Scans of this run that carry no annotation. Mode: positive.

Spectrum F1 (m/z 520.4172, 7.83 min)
109.1044 13
183.1017 8
239.1481 7
267.1918 7
283.1637 10
301.2839 11
309.2790 100
311.2848 5
319.2223 7
464.4128 7
481.2571 6
503.3907 12
504.3804 5
507.4225 4
507.4668 6
517.2379 5
517.3207 5
518.3548 6

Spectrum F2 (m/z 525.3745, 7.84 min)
111.0450 3
117.0946 3
167.1111 3
177.1112 4
178.1142 3
189.1648 4
197.0957 4
199.0929 3
209.9044 3
283.1791 6
313.2992 3
317.0943 3
356.3293 5
357.3404 3
507.4265 16
508.4232 4
523.4058 9
525.3766 100

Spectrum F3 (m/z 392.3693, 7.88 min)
133.0855 19
149.0240 19
151.0932 23
170.0367 12
337.1037 12
350.2944 10
353.3011 12
358.1897 16
375.3493 100
376.3419 43
377.3535 11

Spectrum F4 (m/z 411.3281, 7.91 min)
91.0550 8
98.1040 6
108.0821 5
111.0766 12
155.1528 6
182.1296 6
191.1828 5
193.1607 100
193.2100 6
194.1619 16
195.1647 4
205.1212 6
282.1357 7
355.2343 4
359.2064 5
409.2553 6
409.3490 4
411.3257 36

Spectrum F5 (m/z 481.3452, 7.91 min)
152.0807 6
155.0064 4
161.1170 2
167.1118 3
209.1229 10
227.1306 7
268.9980 3
297.2174 4
311.2997 4
319.2549 4
464.3378 4
478.3622 4
478.3930 4
479.2614 5
479.3562 6
481.3521 100

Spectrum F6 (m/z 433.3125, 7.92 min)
106.1065 2
157.0828 6
168.0646 7
171.1212 6
174.0220 5
208.1440 7
215.1416 53
227.0644 10
259.2367 5
419.3718 4
431.1909 7
433.3087 100

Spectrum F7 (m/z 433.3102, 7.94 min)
104.0447 24
166.0936 12
172.9982 20
175.1552 33
215.1384 81
216.0867 18
216.1472 54
223.1450 14
274.9498 7
351.0559 18
351.2228 17
359.1729 24
408.2938 20
413.3591 21
415.2968 18
419.1964 11
433.3111 100

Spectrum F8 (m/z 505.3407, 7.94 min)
89.0577 6
115.0795 9
116.0761 7
117.0880 6
123.0802 4
133.0891 12
177.1117 4
221.0825 7
237.1608 5
251.1283 6
293.2407 6
307.1598 5
334.2053 8
424.3431 5
459.2766 6
464.2033 5
503.3113 7
505.3474 100

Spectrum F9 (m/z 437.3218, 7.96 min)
123.0414 2
164.0841 3
169.1935 2
229.1838 2
237.0831 2
267.1102 3
339.1554 3
395.4383 3
401.3315 1
403.3356 2
417.2136 2
435.3101 6
435.3698 5
437.3193 100

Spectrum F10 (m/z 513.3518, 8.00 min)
115.0785 24
115.1135 49
167.1048 23
181.0874 22
197.1225 34
209.1266 28
225.0997 21
231.1240 22
231.1947 43
291.2254 40
297.2408 29
298.2253 35
313.1336 21
316.9565 25
355.2602 21
365.2917 22
423.3612 20
513.3481 100

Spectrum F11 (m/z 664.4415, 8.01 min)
87.0467 9
97.1026 8
127.1450 9
133.0865 15
153.1605 9
177.1168 11
195.1041 11
211.0940 8
285.7101 11
289.1757 9
377.2183 8
491.4053 8
613.4492 8
643.5855 9
661.4608 18
661.9683 10
662.4571 22
664.4351 100

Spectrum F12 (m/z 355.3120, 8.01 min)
97.1010 5
99.0586 5
107.0489 7
111.1188 4
117.0753 8
131.0914 5
145.1036 10
149.0956 5
168.0393 4
177.1354 4
212.9888 5
230.1365 5
313.2885 8
331.3029 100
332.3102 24
333.3092 6
338.1330 5
349.3106 13

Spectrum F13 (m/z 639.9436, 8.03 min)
89.0587 79
101.0748 28
133.0851 47
166.0995 21
176.1053 21
177.1136 100
183.1125 31
221.1356 22
222.1501 23
265.1677 21
341.3423 22
377.2136 25
481.2638 26
613.3587 27
631.4290 30
631.9384 44
637.4473 30
639.9491 53

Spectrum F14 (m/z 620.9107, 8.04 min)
133.0836 37
177.1115 28
188.1037 26
269.9378 29
287.9463 27
309.9449 24
331.9558 22
349.9695 19
393.9687 18
413.9767 29
415.9764 25
475.9972 35
477.9944 35
540.0162 40
558.0143 34
617.9412 46
618.4387 54
620.9147 100

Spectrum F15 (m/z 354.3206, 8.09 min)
77.0026 3
95.0206 3
97.0493 4
99.0637 6
113.1292 3
117.0747 12
131.0889 6
145.1031 3
147.0809 4
148.0887 4
293.2729 3
301.2510 3
313.2919 15
327.2914 5
331.3030 100
332.3048 26
349.3108 15
354.3172 93

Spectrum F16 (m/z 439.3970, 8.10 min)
109.1043 59
159.1184 64
161.1391 100
175.1471 83
177.1708 67
181.1530 58
203.1748 66
204.1865 59
207.2069 69
213.1630 50
215.1958 77
229.1898 55
241.1967 85
285.2569 63
287.2297 70
296.0060 57
296.1551 64
299.2773 82

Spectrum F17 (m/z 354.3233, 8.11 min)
85.0450 3
95.0186 3
99.0633 10
121.0661 8
127.0914 3
129.0747 3
131.0899 8
147.0836 5
251.2839 3
296.2805 3
313.2894 10
314.2972 5
331.3038 94
332.3067 11
333.3030 3
349.3041 7
350.3210 4
354.3195 100

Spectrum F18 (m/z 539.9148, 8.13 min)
115.1128 61
117.0888 34
123.0403 21
133.0855 23
135.0843 26
173.1518 100
174.1411 19
175.1331 19
188.9757 25
189.1711 21
197.0876 20
231.1917 66
232.2006 20
233.1755 20
249.1922 22
371.2446 23
463.3608 22
523.3970 20

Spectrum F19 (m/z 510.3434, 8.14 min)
109.0261 72
111.1162 56
123.0425 47
123.1219 52
133.0914 58
147.1123 54
165.0927 53
168.0416 43
176.1011 66
177.1092 95
195.1259 56
313.2642 100
341.3448 52
377.2121 51
468.3554 47
482.2710 56
500.3527 57
508.3672 61

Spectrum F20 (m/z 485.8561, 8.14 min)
89.0573 39
97.0984 55
124.1178 48
127.1465 56
133.0820 100
135.1155 45
200.0983 41
201.1241 38
217.0888 57
221.1355 44
281.1590 56
301.1413 75
377.2130 54
422.8224 41
459.2831 39
481.2587 48
483.2707 38
483.3645 39

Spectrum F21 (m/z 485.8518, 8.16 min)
85.1015 80
102.0629 64
107.0883 100
134.0882 49
165.1594 62
189.1105 54
211.0916 45
221.1367 51
239.0947 48
333.1847 70
339.1262 76
348.1750 46
413.2119 46
441.3651 46
478.3488 43
478.8547 71
481.2717 93
483.3820 72

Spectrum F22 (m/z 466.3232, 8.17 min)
101.0674 67
107.0836 61
131.0704 54
133.0843 69
134.0832 57
140.1076 47
215.0844 68
318.9983 57
329.2113 43
350.2164 53
361.0218 44
372.1187 57
421.3437 41
428.3618 61
429.2201 100
437.2390 39
438.9628 51
447.3460 59

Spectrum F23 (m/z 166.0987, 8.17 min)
124.0879 28
125.0848 3
149.0715 4
166.0957 100

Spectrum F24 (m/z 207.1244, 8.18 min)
124.0864 11
146.0571 15
148.0872 10
165.1088 35
207.1216 100

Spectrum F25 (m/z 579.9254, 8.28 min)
99.0831 11
115.1115 81
116.1181 15
117.0872 31
173.1533 100
174.1552 30
185.1331 16
214.1534 26
231.1942 46
233.1733 18
249.1971 11
251.1833 19
272.1967 20
275.1735 11
289.2386 15
371.2398 24
427.3047 12
579.9312 25

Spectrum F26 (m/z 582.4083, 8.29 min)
81.0320 25
101.0946 13
115.1105 76
117.0940 19
173.1532 61
174.1523 13
214.1512 12
231.1975 29
243.1785 19
250.2034 11
293.1817 12
371.2389 13
372.2425 10
571.4420 14
579.3768 10
579.9246 35
580.4285 12
582.4051 100

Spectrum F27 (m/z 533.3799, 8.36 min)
181.1236 9
226.9456 5
278.9592 10
283.2641 7
321.2565 5
333.2526 8
341.3531 4
366.0301 5
377.2798 7
417.4108 5
432.3506 5
435.8080 6
489.8011 8
498.4265 6
531.2494 6
531.3568 8
531.4407 8
533.3773 100

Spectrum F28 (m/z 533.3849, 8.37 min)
84.0788 15
97.1017 14
130.0634 14
177.1652 17
193.1253 10
210.1576 12
241.1632 14
275.1154 9
283.2598 11
289.1599 10
355.3243 15
370.3340 11
408.3604 10
424.8088 9
487.1553 9
525.6516 9
530.4535 10
533.3924 100

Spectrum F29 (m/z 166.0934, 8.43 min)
95.0573 1
124.0869 23
125.0882 7
150.0664 3
166.0965 100

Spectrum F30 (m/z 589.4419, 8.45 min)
115.0777 12
115.1105 56
117.0920 100
127.0771 8
132.0901 9
157.1213 10
173.1534 82
174.1572 17
175.1325 58
231.1999 9
233.1744 65
251.1874 9
291.2148 25
303.1567 10
309.2243 12
349.2676 9
350.2502 9
587.5445 10

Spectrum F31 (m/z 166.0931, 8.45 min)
107.0622 11
124.0871 100
125.0300 21
125.0742 30
151.0600 16

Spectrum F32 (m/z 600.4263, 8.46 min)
101.0961 25
115.1120 67
117.0902 42
169.0280 10
173.1526 100
174.1573 29
175.1269 17
214.1559 18
231.1951 26
233.1709 17
243.1709 12
255.1480 11
289.2388 21
291.2140 10
307.2418 12
311.2146 20
387.2663 11
429.2816 14

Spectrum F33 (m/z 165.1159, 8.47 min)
122.0719 22
123.0907 14
124.0855 100

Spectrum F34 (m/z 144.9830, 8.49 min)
103.9521 16
104.0458 15
121.9657 100
131.9637 9

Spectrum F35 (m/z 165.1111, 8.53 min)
124.0858 48
125.0739 13
148.0892 11
165.1131 100

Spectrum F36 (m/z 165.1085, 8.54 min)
124.0351 9
124.0490 9
124.0872 100
125.0710 12
141.0648 9
148.1120 7

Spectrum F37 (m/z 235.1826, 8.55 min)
86.0975 5
105.0023 16
207.1245 10
217.1140 9
235.1808 100

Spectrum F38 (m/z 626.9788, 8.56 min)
115.1126 32
117.0910 53
159.1335 9
173.1539 100
174.1591 24
175.1320 25
231.1967 39
233.1779 35
243.1784 16
249.2068 14
289.2370 10
290.2399 13
291.2154 8
347.2792 9
349.2607 13
429.2808 8
445.3107 8
591.5159 8

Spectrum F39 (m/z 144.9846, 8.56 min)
103.0445 5
104.0439 33
121.9661 68
131.9601 17
144.9814 100

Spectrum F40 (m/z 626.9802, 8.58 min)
81.0315 9
99.0795 13
101.0964 10
115.1119 69
116.1172 9
117.0913 45
173.1527 100
175.1337 25
185.1362 9
214.1536 11
231.1968 45
233.1740 30
249.2068 17
289.2441 15
291.2193 18
429.2869 11
430.3009 9
624.0369 10

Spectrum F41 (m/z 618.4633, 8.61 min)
99.0834 11
115.0783 23
115.1108 62
117.0910 100
173.1530 97
174.1529 14
175.1320 97
231.1936 12
233.1747 74
291.2135 18
309.2805 11
349.2615 15
393.9678 20
411.3630 14
475.9884 14
477.9925 26
540.0068 32
558.0218 19

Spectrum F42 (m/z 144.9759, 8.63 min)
88.0742 4
103.0529 16
104.0488 43
110.8592 9
121.9657 100
123.9657 13
129.0391 10
131.9586 10

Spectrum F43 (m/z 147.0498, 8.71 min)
100.1163 42
101.0664 52
104.0451 79
105.0480 42
105.9548 36
123.9631 79
130.0205 100
147.0509 32

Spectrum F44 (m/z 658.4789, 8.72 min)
81.0304 9
115.0768 7
115.1110 37
117.0908 32
173.1529 100
174.1579 10
175.1359 12
185.1385 9
214.1587 12
231.1938 33
233.1739 28
243.1768 7
272.1960 10
289.2365 10
347.2755 8
369.2659 7
371.2411 14
427.3035 8

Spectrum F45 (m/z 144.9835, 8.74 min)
103.9512 5
104.0458 29
121.9655 100
144.9802 60

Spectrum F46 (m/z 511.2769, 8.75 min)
92.0559 20
122.1107 13
142.9346 100
160.9438 16
203.1832 29
257.2240 14
263.1945 15
297.2447 19
303.8354 17
331.2116 10
343.1643 19
405.1906 14
453.3546 14
491.4518 18
508.3965 5
511.2824 35

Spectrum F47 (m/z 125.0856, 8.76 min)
83.0627 8
85.0377 7
107.0611 6
125.0853 100

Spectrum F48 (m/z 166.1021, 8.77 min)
124.0863 100
125.0892 26
148.0856 59
149.0704 21
151.0068 20

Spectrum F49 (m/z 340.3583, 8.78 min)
240.1242 17
284.0744 16
287.0981 6
298.3455 16
340.3618 100

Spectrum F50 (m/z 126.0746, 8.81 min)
85.0249 100

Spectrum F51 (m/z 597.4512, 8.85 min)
117.1013 9
181.1070 8
261.0603 8
271.2033 9
284.1531 7
284.8143 9
411.3617 100
412.3680 28
428.1502 9
429.7354 7
459.3559 10
464.3392 10
471.3131 12
473.2902 10
594.6117 8
595.3264 9
595.4576 8
595.6034 8

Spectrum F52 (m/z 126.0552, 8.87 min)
125.0845 90
126.0664 100
126.0923 21

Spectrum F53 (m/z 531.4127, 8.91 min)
97.0985 26
98.1053 28
105.0021 86
106.0013 29
111.1138 28
113.1349 29
169.1857 22
209.0847 24
273.1883 100
275.1844 25
291.1956 29
316.7994 19
345.2026 26
346.2160 44
369.3360 23
471.2197 23
485.8120 21
517.3188 25

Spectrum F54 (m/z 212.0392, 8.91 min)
120.0792 60
152.0029 100
152.9869 20
167.0890 61
193.9993 67

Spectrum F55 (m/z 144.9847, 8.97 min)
85.0454 17
103.9569 6
104.0487 13
117.9788 8
121.9667 82
131.9603 22
144.9826 100

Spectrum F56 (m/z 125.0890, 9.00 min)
109.0659 100

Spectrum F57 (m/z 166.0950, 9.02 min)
124.0875 18
126.0547 2
148.0833 3
149.0914 2
166.0974 100

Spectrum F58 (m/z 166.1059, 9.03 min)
120.0768 26
124.0866 100
148.0953 16
151.0094 22

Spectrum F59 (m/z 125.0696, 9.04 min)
84.0470 85
97.0764 100

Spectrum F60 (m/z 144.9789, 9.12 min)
104.0434 4
121.9664 65
122.1075 2
144.9818 100

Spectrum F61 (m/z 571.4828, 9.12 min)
117.0888 6
165.1241 6
183.1183 4
191.1050 6
207.1123 9
221.2259 6
242.8431 4
261.1455 9
288.0863 5
400.1052 3
406.9881 3
411.3603 100
412.3662 34
413.3721 16
503.1852 4
544.2133 3
568.5720 5
569.2548 6

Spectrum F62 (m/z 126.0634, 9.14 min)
124.0849 5
126.0667 100

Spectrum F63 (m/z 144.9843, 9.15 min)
103.0516 6
103.9530 5
104.0487 18
104.1163 4
121.9651 100
131.9605 15
144.9821 56

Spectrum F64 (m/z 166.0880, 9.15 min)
124.0875 100
151.0083 29

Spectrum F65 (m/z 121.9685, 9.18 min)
121.9714 100
122.0969 81

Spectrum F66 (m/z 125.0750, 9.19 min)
84.0794 100
116.9695 90

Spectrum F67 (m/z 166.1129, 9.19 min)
84.0421 35
124.0845 100
148.0906 25

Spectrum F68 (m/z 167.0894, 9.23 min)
120.9060 54
124.0845 100
139.1040 86
151.0124 86
164.1806 20

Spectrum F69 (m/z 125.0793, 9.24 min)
124.0402 2
124.0868 100
125.0847 19

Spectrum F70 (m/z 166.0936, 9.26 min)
83.0587 70
97.0755 47
124.0827 100
125.0786 66

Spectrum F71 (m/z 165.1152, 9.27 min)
107.0552 24
107.0690 37
124.0890 100

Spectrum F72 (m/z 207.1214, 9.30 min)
147.0534 7
148.0889 10
149.0909 7
154.0029 8
165.0787 9
165.1118 24
166.0965 18
207.1233 100

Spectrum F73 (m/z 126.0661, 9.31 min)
125.0854 59
126.0217 11
126.0659 100
126.0925 24

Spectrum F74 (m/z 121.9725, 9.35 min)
121.9648 100
122.0675 93
122.0939 20

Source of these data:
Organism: Homo sapiens
Mass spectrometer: maXis
Study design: Skin swabs from people with psoriasis and healthy volunteers were sampled at several body sites (leg, arm, back, hand) to map skin molecules. The design compares psoriasis with healthy skin and includes swab blanks, buffer blanks and QC mixes.
Preparation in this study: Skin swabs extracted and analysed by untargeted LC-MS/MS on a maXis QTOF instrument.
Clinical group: psoriasis
Material: skin swab
Study: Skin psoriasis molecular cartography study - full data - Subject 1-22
